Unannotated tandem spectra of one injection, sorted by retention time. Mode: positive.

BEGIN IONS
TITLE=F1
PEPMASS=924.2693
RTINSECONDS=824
147.068 7
207.033 10
221.086 7
223.065 15
266.999 20
281.051 33
282.052 9
283.049 5
341.017 44
342.018 14
343.015 9
355.069 100
356.070 32
357.067 16
358.067 6
359.027 5
371.100 21
372.101 9
373.100 5
429.087 25
430.089 10
431.087 7
END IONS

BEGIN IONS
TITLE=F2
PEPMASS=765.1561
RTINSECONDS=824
207.033 6
208.034 3
223.064 12
224.065 4
266.999 18
268.000 7
268.997 5
281.051 18
282.051 6
283.050 3
341.017 14
342.019 8
343.015 7
355.069 44
356.069 21
357.068 15
358.068 6
371.101 5
429.087 5
430.087 5
431.085 4
765.155 100
END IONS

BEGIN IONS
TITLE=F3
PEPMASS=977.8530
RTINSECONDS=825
158.965 2
200.954 3
226.951 4
937.858 3
938.862 2
939.863 2
973.228 3
974.235 5
975.234 4
976.231 2
977.853 100
END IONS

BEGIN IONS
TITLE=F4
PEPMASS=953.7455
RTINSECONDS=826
158.967 2
174.955 1
179.002 2
200.952 3
226.952 2
237.078 6
238.077 2
277.148 1
297.296 3
298.297 1
315.307 1
431.280 1
445.335 2
529.426 2
530.429 1
950.829 1
953.743 100
END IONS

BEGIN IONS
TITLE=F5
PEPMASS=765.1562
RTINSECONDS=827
207.033 9
223.064 13
224.064 6
225.062 3
266.999 17
268.000 6
268.997 3
281.051 17
282.052 8
283.049 5
299.062 3
341.017 8
342.018 5
343.014 4
355.069 40
356.069 21
357.067 18
358.067 3
371.100 3
429.086 4
430.088 4
765.154 100
END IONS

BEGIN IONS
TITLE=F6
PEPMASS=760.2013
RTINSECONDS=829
207.033 19
216.942 5
223.064 31
224.065 7
266.999 31
267.997 10
268.997 5
281.051 47
282.050 11
283.049 8
285.010 5
297.083 7
299.061 8
341.017 27
342.018 8
352.917 9
355.069 100
356.069 29
357.068 11
371.101 11
429.087 11
430.088 5
END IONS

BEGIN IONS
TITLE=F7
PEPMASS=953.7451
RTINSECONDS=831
158.965 1
193.017 1
200.955 1
226.953 2
237.081 2
263.094 1
297.295 3
315.305 1
445.336 1
462.334 1
529.430 1
530.431 1
531.422 1
951.841 1
953.743 100
END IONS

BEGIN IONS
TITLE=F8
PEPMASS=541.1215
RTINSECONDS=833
147.068 4
148.069 1
149.065 1
207.033 1
221.085 1
223.082 1
265.020 1
281.051 15
282.052 11
283.049 8
284.049 2
299.061 2
300.062 1
326.966 3
327.966 3
328.964 2
341.017 1
342.018 1
343.015 1
416.037 1
417.035 1
541.120 100
END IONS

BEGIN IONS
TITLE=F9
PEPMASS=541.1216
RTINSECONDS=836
147.068 5
148.069 1
149.065 1
207.033 1
221.085 2
222.086 1
281.051 14
282.052 10
283.049 8
284.049 2
299.061 1
300.062 1
301.059 1
326.965 2
327.965 2
328.963 2
341.017 1
342.018 1
343.016 1
416.037 1
417.034 1
541.120 100
END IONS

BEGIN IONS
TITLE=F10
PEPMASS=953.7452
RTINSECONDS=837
179.001 1
200.952 1
226.952 2
297.297 2
311.314 1
950.832 1
951.885 1
953.744 100
END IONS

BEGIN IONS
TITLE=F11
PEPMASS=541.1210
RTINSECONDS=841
147.068 5
148.068 2
149.065 2
200.953 3
207.034 2
221.084 2
222.085 1
281.051 16
282.052 13
283.049 11
284.049 3
299.062 2
301.060 1
326.966 3
327.965 3
328.963 3
341.016 2
342.018 2
343.016 1
416.036 3
417.034 1
541.120 100
END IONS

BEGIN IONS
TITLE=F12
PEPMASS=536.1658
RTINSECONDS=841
147.068 22
148.069 2
149.047 3
207.034 7
221.086 8
223.065 5
265.019 4
281.051 100
282.052 24
283.049 12
299.061 10
300.062 3
324.986 2
326.966 23
327.966 6
328.962 4
341.017 10
342.018 2
343.014 3
415.036 11
416.036 5
417.034 3
END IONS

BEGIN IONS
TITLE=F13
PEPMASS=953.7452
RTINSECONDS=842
179.002 1
193.016 1
200.954 2
226.952 2
277.150 1
297.297 2
298.301 2
311.313 2
329.325 1
445.331 1
478.875 1
529.427 2
530.428 1
531.432 1
549.576 1
950.818 2
951.718 2
953.743 100
END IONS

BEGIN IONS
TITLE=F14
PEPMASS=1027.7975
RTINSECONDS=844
158.966 4
200.952 4
226.953 9
1022.862 5
1025.800 44
1027.799 100
END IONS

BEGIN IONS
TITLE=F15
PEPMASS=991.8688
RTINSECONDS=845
147.068 7
200.953 6
207.033 7
221.086 7
223.064 14
226.951 8
266.999 22
281.051 30
285.009 4
297.082 5
299.062 7
341.018 44
342.021 7
355.069 100
356.070 10
359.028 6
371.102 18
372.100 5
415.036 6
429.088 33
430.091 5
991.868 76
END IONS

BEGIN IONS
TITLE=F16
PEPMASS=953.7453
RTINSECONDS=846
179.002 3
193.054 2
200.953 2
226.953 3
277.145 1
297.298 4
298.302 2
311.313 1
315.308 1
431.282 1
445.335 1
447.328 1
529.425 1
530.431 2
697.613 1
698.616 1
949.817 2
950.833 1
951.877 1
953.743 100
END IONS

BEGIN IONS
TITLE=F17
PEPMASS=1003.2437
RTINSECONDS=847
147.068 6
207.033 8
221.085 6
223.064 8
266.999 18
268.000 7
281.051 36
282.052 9
283.049 8
341.017 42
342.018 16
343.016 10
355.069 86
356.070 35
357.068 20
358.068 6
371.101 17
372.102 9
429.088 25
430.089 13
431.086 7
1003.242 100
END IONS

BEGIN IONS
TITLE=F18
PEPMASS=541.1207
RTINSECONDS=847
147.069 11
149.065 5
190.942 3
200.953 24
207.035 3
208.032 4
221.084 3
222.087 3
224.066 3
281.052 24
282.052 22
283.049 15
284.050 6
300.062 3
326.965 3
327.963 4
328.962 8
342.021 3
343.016 3
416.038 3
417.038 3
541.120 100
END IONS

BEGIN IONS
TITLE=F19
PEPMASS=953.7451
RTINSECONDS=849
179.002 1
193.055 1
200.954 2
226.953 3
277.147 2
297.298 3
298.296 1
311.313 1
445.330 1
446.337 1
529.428 1
530.428 2
531.430 1
547.437 2
698.617 1
951.723 1
951.832 1
953.743 100
END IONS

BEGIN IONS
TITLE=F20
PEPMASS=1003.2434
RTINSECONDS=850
147.068 10
207.033 9
223.066 10
226.953 8
266.999 27
268.000 10
281.052 31
282.051 14
299.062 10
341.017 40
342.018 16
343.017 11
355.069 100
356.070 47
357.067 27
371.101 22
372.102 10
415.035 8
429.088 28
430.088 10
431.085 10
1003.240 96
END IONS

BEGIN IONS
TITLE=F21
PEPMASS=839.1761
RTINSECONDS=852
147.067 5
207.034 10
223.064 17
266.999 24
268.000 7
268.997 7
281.051 30
282.052 10
283.049 7
341.018 29
342.018 13
343.015 11
355.069 63
356.070 28
357.068 29
358.067 7
359.028 5
371.100 10
429.087 12
431.087 6
837.192 8
839.174 100
END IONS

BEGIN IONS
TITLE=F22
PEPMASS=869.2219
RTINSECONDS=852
207.032 5
221.086 8
223.064 6
237.080 30
238.081 7
239.077 6
266.998 14
281.051 24
282.051 8
283.050 6
341.017 22
342.018 10
343.015 8
355.069 48
356.070 22
357.067 16
358.068 6
371.100 7
372.102 5
429.088 6
431.086 6
869.219 100
END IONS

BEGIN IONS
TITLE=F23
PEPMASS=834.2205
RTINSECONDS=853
147.068 7
207.033 10
221.085 5
223.064 16
266.999 28
268.000 5
281.051 50
282.052 10
283.049 5
299.062 5
341.017 44
342.018 12
343.016 7
355.070 100
356.070 26
357.068 17
359.028 7
371.101 12
372.102 5
429.088 18
430.089 6
431.086 4
END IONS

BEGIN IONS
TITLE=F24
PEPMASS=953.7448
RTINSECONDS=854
179.001 1
193.020 1
193.056 1
200.953 2
203.129 1
226.953 1
297.298 2
298.300 1
311.312 2
381.389 1
445.334 2
446.330 1
529.423 1
530.425 1
697.613 1
698.617 1
949.824 1
951.728 2
953.744 100
END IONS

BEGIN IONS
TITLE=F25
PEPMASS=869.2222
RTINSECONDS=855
147.067 5
207.033 5
221.087 7
223.064 5
237.080 25
238.081 6
239.076 6
266.998 9
281.050 19
282.052 7
283.049 5
341.016 21
342.018 8
343.017 13
355.069 43
356.069 22
357.067 17
358.068 4
371.100 6
429.086 8
430.087 5
869.219 100
END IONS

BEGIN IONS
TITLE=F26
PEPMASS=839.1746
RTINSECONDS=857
207.033 8
221.084 6
223.064 20
224.065 7
266.999 15
267.999 7
281.051 30
282.050 14
341.018 24
342.017 12
343.015 8
355.070 66
356.070 26
357.068 24
358.070 10
371.102 8
372.100 4
429.088 12
430.088 4
431.086 6
837.192 7
839.174 100
END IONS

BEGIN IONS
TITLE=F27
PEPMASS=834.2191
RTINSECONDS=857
147.068 5
207.033 14
223.064 25
224.064 5
266.999 32
268.000 8
281.051 51
282.052 9
283.048 5
285.010 5
299.062 5
341.018 30
342.018 10
343.015 5
355.069 100
356.070 25
357.068 10
358.069 5
359.027 6
371.100 9
429.087 20
430.089 6
END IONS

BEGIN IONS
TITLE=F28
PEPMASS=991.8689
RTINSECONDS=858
158.966 8
200.952 6
226.952 11
281.049 8
341.016 5
355.070 7
991.868 100
END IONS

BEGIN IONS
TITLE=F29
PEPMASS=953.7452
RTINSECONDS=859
158.967 2
179.003 2
193.053 2
200.952 1
226.951 2
237.080 1
267.034 1
277.146 1
297.298 3
298.299 1
311.311 2
315.309 1
381.394 1
445.333 2
529.431 2
530.429 1
698.615 1
949.826 1
950.826 2
951.739 1
953.744 100
END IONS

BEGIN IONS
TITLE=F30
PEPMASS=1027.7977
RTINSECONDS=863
200.952 3
226.951 4
249.082 4
297.294 3
1025.802 65
1027.797 100
END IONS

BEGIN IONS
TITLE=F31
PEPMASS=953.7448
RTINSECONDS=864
158.966 1
179.000 2
193.054 1
200.954 1
226.953 2
263.096 1
277.147 1
278.146 1
297.297 3
311.312 2
312.318 1
315.306 1
337.112 1
381.390 1
432.290 1
445.334 1
446.335 2
529.428 2
530.430 2
546.867 1
953.743 100
END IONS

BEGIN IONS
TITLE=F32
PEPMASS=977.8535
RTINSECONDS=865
158.965 2
200.953 3
226.952 4
937.853 2
938.862 3
939.861 2
977.852 100
END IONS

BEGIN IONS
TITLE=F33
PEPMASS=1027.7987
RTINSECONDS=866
200.951 12
226.952 14
249.082 5
1023.861 5
1025.800 61
1027.797 100
END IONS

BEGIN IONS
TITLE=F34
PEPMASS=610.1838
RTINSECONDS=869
147.068 14
207.033 6
221.085 54
222.086 9
223.083 5
239.096 4
266.999 68
267.999 13
268.997 7
281.051 50
282.052 10
283.049 4
285.010 7
299.062 6
326.966 10
355.069 100
356.071 25
357.068 16
400.984 22
401.985 6
402.982 6
415.036 8
END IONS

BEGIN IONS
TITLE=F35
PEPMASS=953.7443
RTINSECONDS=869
158.965 2
179.002 1
193.052 2
200.953 2
226.953 1
267.034 1
277.147 2
297.296 2
298.296 1
311.312 1
381.388 1
445.335 1
478.880 1
529.427 1
530.427 1
531.428 1
546.860 1
949.816 1
953.743 100
END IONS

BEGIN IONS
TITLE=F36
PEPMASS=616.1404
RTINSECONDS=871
147.068 4
221.085 12
222.086 6
223.083 6
266.999 12
268.000 7
268.997 8
269.998 2
281.051 9
282.051 6
283.049 6
284.050 2
355.070 13
356.070 12
357.068 17
358.068 6
359.066 2
400.983 2
401.985 3
402.982 4
403.982 2
616.139 100
END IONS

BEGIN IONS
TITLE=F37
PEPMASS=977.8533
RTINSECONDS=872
200.954 4
226.952 4
504.877 2
572.865 3
640.849 3
939.868 3
977.851 100
END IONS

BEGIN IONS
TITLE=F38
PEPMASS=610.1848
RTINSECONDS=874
147.068 10
207.034 4
221.085 50
222.086 7
223.082 4
266.999 60
268.000 10
268.997 6
281.051 40
282.052 9
283.049 5
285.009 6
299.062 4
326.965 7
355.070 100
356.070 25
357.068 14
358.068 3
400.984 19
401.984 6
402.982 3
415.036 7
END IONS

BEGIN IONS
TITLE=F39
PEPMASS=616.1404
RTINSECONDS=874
147.068 4
221.085 11
222.086 6
223.082 6
266.999 12
267.999 7
268.997 10
269.997 3
281.051 9
282.052 7
283.049 7
284.049 2
355.069 13
356.070 13
357.068 18
358.068 7
359.066 3
400.984 2
401.984 3
402.982 5
403.981 2
616.139 100
END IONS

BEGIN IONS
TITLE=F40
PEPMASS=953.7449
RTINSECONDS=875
158.965 1
193.053 2
200.954 3
226.952 3
297.296 2
298.300 1
311.313 2
312.317 1
315.307 1
445.331 1
529.429 2
530.428 1
949.824 1
951.824 1
951.875 1
953.743 100
END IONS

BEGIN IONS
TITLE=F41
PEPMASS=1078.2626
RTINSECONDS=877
147.068 7
221.085 9
223.064 8
266.999 19
267.999 8
281.051 40
282.052 13
283.048 7
341.017 37
342.018 13
343.015 15
355.069 100
356.070 39
357.067 37
358.068 7
371.100 21
372.101 8
373.098 8
429.087 26
430.088 17
431.086 14
1078.261 84
END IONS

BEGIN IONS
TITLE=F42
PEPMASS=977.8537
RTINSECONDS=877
158.965 2
200.954 2
226.951 4
938.862 3
939.869 2
975.832 2
977.852 100
END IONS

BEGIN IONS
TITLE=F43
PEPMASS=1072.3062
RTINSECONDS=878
147.068 7
207.033 6
221.085 8
223.064 11
266.999 15
281.051 32
282.051 9
283.049 5
341.018 38
342.017 13
343.015 7
355.069 100
356.070 37
357.067 22
371.100 23
372.101 8
373.098 6
415.036 5
429.088 30
430.089 15
431.086 8
445.118 5
END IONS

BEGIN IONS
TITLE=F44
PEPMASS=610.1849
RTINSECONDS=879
147.068 15
200.954 5
207.033 6
221.085 60
222.086 9
239.095 4
266.999 72
267.999 14
268.997 9
281.051 49
282.052 10
283.050 5
285.010 6
299.061 8
326.965 8
355.069 100
356.070 35
357.066 20
358.067 4
400.984 22
401.982 8
415.035 8
END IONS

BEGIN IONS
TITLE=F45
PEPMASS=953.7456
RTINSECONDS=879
158.968 1
179.003 2
193.054 1
200.953 1
226.952 1
267.034 1
297.297 3
298.302 1
311.312 3
312.316 1
315.310 1
381.391 1
445.332 1
529.426 1
697.612 1
951.811 1
953.743 100
END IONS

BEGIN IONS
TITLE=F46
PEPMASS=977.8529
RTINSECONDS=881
179.002 1
200.952 2
226.951 3
937.857 3
938.858 3
939.853 2
940.870 2
977.852 100
END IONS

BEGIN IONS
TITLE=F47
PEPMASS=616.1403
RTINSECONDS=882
147.069 6
221.085 14
222.086 7
223.082 8
267.000 15
267.999 11
268.998 8
281.051 12
282.052 5
283.048 9
285.008 3
326.963 3
327.964 3
355.069 12
356.070 14
357.067 18
358.068 7
359.065 4
400.984 4
401.986 3
402.981 7
616.138 100
END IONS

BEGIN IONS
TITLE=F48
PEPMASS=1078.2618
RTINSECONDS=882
200.953 13
221.086 7
223.064 10
226.951 11
266.999 26
281.051 26
282.051 6
341.018 30
342.016 13
343.015 12
355.069 100
356.070 36
357.065 31
358.069 8
359.029 9
371.099 27
372.099 11
429.088 29
430.090 18
431.088 11
1074.745 8
1078.261 53
END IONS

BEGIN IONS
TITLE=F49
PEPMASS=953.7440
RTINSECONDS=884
179.001 2
193.054 2
200.955 1
226.953 1
263.095 2
267.035 1
297.296 3
311.313 2
431.278 1
445.335 1
462.338 1
506.305 1
529.425 3
530.426 2
532.426 1
698.622 1
953.744 100
END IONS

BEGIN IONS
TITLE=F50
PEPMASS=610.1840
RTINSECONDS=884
147.068 14
200.953 11
207.034 5
221.085 47
222.086 9
223.083 4
239.095 4
266.999 66
267.999 12
268.996 9
281.051 41
282.053 10
283.049 6
285.009 9
326.965 13
355.070 100
356.070 32
357.067 22
400.984 18
401.984 9
402.982 5
415.035 9
END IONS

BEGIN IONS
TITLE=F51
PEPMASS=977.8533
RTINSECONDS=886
200.954 3
226.952 4
937.860 2
938.859 4
939.864 3
973.167 2
977.853 100
END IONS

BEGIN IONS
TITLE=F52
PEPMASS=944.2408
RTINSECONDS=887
179.001 5
221.084 8
237.079 27
238.080 8
239.077 11
266.999 12
268.998 9
281.051 16
282.051 8
283.052 7
297.297 6
341.017 21
342.017 10
343.016 13
355.069 42
356.070 27
357.068 21
371.100 8
429.087 14
430.089 6
431.086 8
944.239 100
END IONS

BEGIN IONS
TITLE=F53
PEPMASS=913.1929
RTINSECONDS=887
147.067 6
207.033 8
223.064 11
226.950 6
266.999 17
267.998 8
268.997 6
281.051 29
282.051 12
283.048 11
341.017 37
342.017 15
343.016 13
355.069 85
356.069 45
357.067 26
358.066 9
371.101 11
429.088 11
430.088 7
431.085 7
913.191 100
END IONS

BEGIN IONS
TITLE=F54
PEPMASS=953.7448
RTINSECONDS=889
158.966 1
179.004 1
200.954 2
226.951 2
297.296 3
298.299 1
311.311 1
431.283 1
529.428 2
530.429 1
697.614 1
698.617 1
948.232 2
949.235 2
949.819 1
950.223 1
951.239 1
951.868 1
953.743 100
END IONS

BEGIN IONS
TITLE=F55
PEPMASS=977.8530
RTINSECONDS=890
158.966 2
200.954 2
226.952 2
504.882 2
937.860 3
938.861 4
939.862 3
974.155 2
977.852 100
END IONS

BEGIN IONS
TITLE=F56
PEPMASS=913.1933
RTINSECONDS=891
147.067 7
207.033 8
223.064 13
266.999 25
267.998 7
268.997 9
281.051 47
282.052 11
283.048 10
297.082 9
341.017 40
342.018 15
343.014 15
355.069 73
356.070 35
357.068 26
358.071 7
371.102 12
429.087 22
430.089 11
431.087 11
913.192 100
END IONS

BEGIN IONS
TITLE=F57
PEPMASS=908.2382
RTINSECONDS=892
207.033 11
223.064 20
224.064 6
266.999 25
267.999 6
281.051 41
282.052 12
283.046 8
297.081 7
299.062 8
341.017 50
342.017 16
343.015 10
355.069 100
356.069 34
357.067 23
359.029 6
371.101 15
415.036 7
429.087 25
430.087 8
431.088 6
END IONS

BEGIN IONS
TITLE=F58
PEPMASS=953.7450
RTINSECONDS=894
179.003 1
180.003 1
193.055 2
226.951 3
237.082 1
263.094 2
267.036 2
297.295 5
298.301 1
311.315 1
372.314 1
381.390 1
431.281 1
445.332 1
529.430 2
530.432 3
547.433 1
548.439 1
698.619 1
949.819 1
951.879 1
953.744 100
END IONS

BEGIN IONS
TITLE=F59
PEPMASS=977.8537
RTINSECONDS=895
158.965 2
200.954 3
226.951 3
572.866 2
938.859 3
939.866 2
940.869 2
975.198 2
977.852 100
END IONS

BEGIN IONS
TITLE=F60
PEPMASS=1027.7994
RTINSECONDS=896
200.953 4
226.951 6
418.259 5
1023.856 7
1025.798 60
1027.798 100
END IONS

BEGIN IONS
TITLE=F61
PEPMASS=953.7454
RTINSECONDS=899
158.966 2
179.001 2
180.002 1
200.954 2
226.951 1
253.022 1
263.095 1
277.147 1
297.296 4
298.300 2
310.927 1
311.309 3
315.307 2
329.324 2
381.386 1
445.333 2
519.314 1
529.427 2
530.427 1
531.428 2
699.606 1
953.743 100
END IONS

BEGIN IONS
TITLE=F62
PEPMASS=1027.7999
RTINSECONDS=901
200.953 4
226.952 11
297.295 5
602.486 4
1022.868 5
1025.799 61
1027.798 100
END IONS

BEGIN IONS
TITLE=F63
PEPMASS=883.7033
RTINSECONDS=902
200.952 11
237.079 5
881.702 78
883.702 100
END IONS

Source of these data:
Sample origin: Streptomyces
MS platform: Bruker maXis ESI Quadrupole TOF
Medium: YPM agar
Material: agar culture extract
Extract: methanol, solid phase extraction
